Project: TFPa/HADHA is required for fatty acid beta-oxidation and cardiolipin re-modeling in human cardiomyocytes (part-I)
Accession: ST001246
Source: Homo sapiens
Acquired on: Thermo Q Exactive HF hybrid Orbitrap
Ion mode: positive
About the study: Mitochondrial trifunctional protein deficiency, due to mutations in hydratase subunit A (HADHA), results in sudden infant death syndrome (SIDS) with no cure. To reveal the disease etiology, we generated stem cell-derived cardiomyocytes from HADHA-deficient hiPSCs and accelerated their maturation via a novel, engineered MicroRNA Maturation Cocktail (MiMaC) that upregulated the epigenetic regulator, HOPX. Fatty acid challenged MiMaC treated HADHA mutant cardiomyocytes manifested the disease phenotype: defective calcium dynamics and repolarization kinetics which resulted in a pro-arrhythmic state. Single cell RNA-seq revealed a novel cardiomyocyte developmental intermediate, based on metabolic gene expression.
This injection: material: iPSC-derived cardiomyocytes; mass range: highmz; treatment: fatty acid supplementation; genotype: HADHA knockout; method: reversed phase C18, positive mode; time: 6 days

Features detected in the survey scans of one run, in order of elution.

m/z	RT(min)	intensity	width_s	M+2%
1723.7392	8.84	5.5e4	4	-
1577.3444	8.84	5.3e4	4	-
1621.3422	8.84	4.8e4	6	-
1617.8636	8.84	4.6e4	5	-
1425.1692	8.84	3.7e4	2	-
1586.3769	8.84	4.3e4	4	-
1528.4252	8.85	8.0e4	7	-
1630.8331	8.85	6.2e4	5	-
1620.8448	8.85	6.1e4	4	-
1590.3547	8.85	4.9e4	4	106
1689.7927	8.85	4.7e4	2	-
1541.4118	8.85	3.9e4	3	-
1482.4410	8.85	2.4e5	5	-
1531.8959	8.85	1.5e5	3	-
1552.8858	8.85	1.1e5	2	-
1591.8625	8.85	1.0e5	5	-
1489.4221	8.85	9.3e4	6	-
1550.3766	8.85	8.9e4	5	-
1561.3761	8.85	8.8e4	3	-
1692.8031	8.85	7.1e4	5	-
1620.3425	8.85	6.8e4	3	-
1605.3611	8.85	6.6e4	2	-
1470.4430	8.85	6.0e4	10	-
1485.9005	8.85	5.9e4	5	-
1558.3982	8.85	4.8e4	6	-
1612.8577	8.85	4.8e4	6	-
1498.4013	8.85	4.4e4	3	-
1633.3323	8.85	4.3e4	5	-
1555.3718	8.85	4.1e4	3	-
1626.8127	8.85	4.0e4	4	-
1536.8716	8.85	3.8e4	2	-
1503.4210	8.86	4.0e5	4	-
1480.9360	8.86	3.3e5	6	-
1499.9957	8.86	3.1e5	8	-
1635.8522	8.86	1.1e5	3	-
1559.9005	8.86	7.1e4	4	-
1614.8748	8.86	6.4e4	2	-
1659.8545	8.86	5.4e4	2	-
1560.3761	8.86	5.1e4	2	-
1286.8620	8.86	4.8e4	4	-
